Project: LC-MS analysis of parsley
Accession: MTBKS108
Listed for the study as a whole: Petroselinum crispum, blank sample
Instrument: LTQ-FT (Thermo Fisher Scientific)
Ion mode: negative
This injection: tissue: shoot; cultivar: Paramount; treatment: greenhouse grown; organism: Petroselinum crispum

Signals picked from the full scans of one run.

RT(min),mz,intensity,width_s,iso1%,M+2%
35.66,377.1457,2.0e4,17,23,-
35.66,509.1882,1.9e4,21,32,-
35.70,533.2456,2.9e4,17,-,-
35.70,677.2304,2.2e4,14,-,-
35.70,593.2091,1.9e4,19,-,-
35.73,763.3027,4.5e4,12,39,-
35.73,641.1730,4.3e4,15,31,-
35.73,509.2246,3.9e4,12,27,-
35.73,847.2878,2.1e4,10,47,-
35.73,715.2458,2.1e4,17,30,-
35.73,733.2562,1.8e4,12,39,-
35.76,909.2305,4.4e4,19,43,25
35.76,341.0882,2.4e4,15,-,-
35.76,526.2059,2.2e4,10,-,-
35.76,881.3296,2.2e4,17,40,-
35.79,473.2063,7.1e4,15,15,-
35.79,519.2119,7.1e4,13,14,-
35.79,797.3484,3.2e4,15,32,-
35.79,455.1959,2.9e4,15,-,-
35.79,585.1829,2.4e4,19,26,-
35.83,526.2234,2.5e4,15,-,-
35.83,736.6994,1.9e4,22,-,-
35.83,1381.2702,1.8e4,17,-,-
35.83,615.2510,1.8e4,19,38,-
35.83,965.3142,1.7e4,17,59,-
35.87,1253.3284,6.2e4,13,53,24
35.87,805.3135,4.7e4,13,43,-
35.87,711.3451,3.8e4,15,33,-
35.87,526.2315,3.2e4,15,-,-
35.87,851.2824,2.1e4,27,-,-
35.87,933.2877,2.0e4,15,33,-
35.87,937.3551,1.9e4,13,50,-
35.91,647.2771,8.3e4,13,27,-
35.91,759.1995,3.9e4,22,50,-
35.91,873.1706,2.4e4,26,39,-
35.91,417.0949,2.1e4,19,31,-
35.95,526.2167,2.7e4,15,-,-
35.95,650.0286,2.2e4,15,-,-
35.95,981.3096,2.2e4,16,61,-
35.95,613.9166,2.0e4,22,-,-
35.98,817.2406,3.3e4,16,44,-
35.98,841.2972,2.5e4,18,34,-
35.98,581.6041,2.4e4,51,-,-
35.98,913.3190,2.3e4,13,49,-
35.98,765.2243,1.8e4,13,-,-
36.02,665.2304,4.0e4,17,32,-
36.02,735.2719,2.7e4,13,32,-
36.02,526.1919,2.5e4,19,-,-
36.02,581.5817,2.4e4,11,-,-
36.02,650.0003,2.2e4,28,-,-
36.02,883.2140,2.2e4,24,47,-
36.02,613.8903,1.9e4,11,-,-
36.02,690.6231,1.7e4,21,-,-
36.02,417.0955,1.7e4,19,-,-
36.05,853.2982,6.2e4,14,38,11
36.05,481.1932,2.9e4,19,26,-
36.05,941.3140,2.7e4,23,42,-
36.05,526.2054,2.3e4,17,-,-
36.05,719.2404,2.2e4,23,35,-
36.05,725.2509,2.0e4,15,34,-
36.05,480.4496,1.7e4,17,-,-
36.09,935.2302,9.0e4,14,40,11
36.09,581.5909,2.4e4,12,-,-
36.09,761.2151,2.2e4,21,31,-
36.09,650.0126,2.2e4,12,-,-
36.09,613.9008,1.8e4,12,-,-
36.09,526.1979,1.7e4,14,-,-
36.09,435.1877,1.7e4,17,-,-
36.12,979.2571,7.1e4,10,45,12
36.12,517.1567,7.0e4,25,21,-
36.12,923.3037,6.4e4,19,40,-
36.12,883.2503,3.5e4,25,46,-
36.16,1013.2771,7.2e4,14,48,17
36.16,957.3080,4.7e4,14,41,13
36.16,897.3237,2.0e4,19,39,-
36.19,655.1517,3.6e4,14,27,-
36.22,539.1985,8.9e4,17,22,-
36.22,517.1202,5.0e4,21,25,-
36.22,875.2454,2.8e4,13,37,-
36.22,473.1305,2.7e4,23,21,-
36.22,579.1936,2.7e4,21,27,-
36.22,833.2721,1.7e4,36,-,-
36.26,511.1462,3.6e4,17,25,-
36.26,465.1406,2.3e4,19,29,-
36.29,563.2348,2.4e4,19,-,-
36.29,431.1563,2.0e4,25,23,-
36.33,661.1985,3.2e4,15,26,-
36.37,657.2978,2.0e4,19,31,-
36.37,409.1719,2.0e4,17,25,-
36.37,527.2352,1.9e4,26,30,-
36.37,847.2146,1.7e4,12,35,-
36.40,461.1667,6.0e4,15,20,-
36.40,437.2032,2.8e4,17,24,-
36.40,711.1416,1.9e4,17,40,-
36.40,659.2406,1.9e4,14,28,-
36.43,455.0978,2.0e4,21,-,-
36.47,285.0619,7.9e4,27,11,-
36.47,837.3029,5.8e4,12,38,-
36.47,751.2667,2.3e4,12,33,-
36.47,497.1879,2.1e4,19,21,-
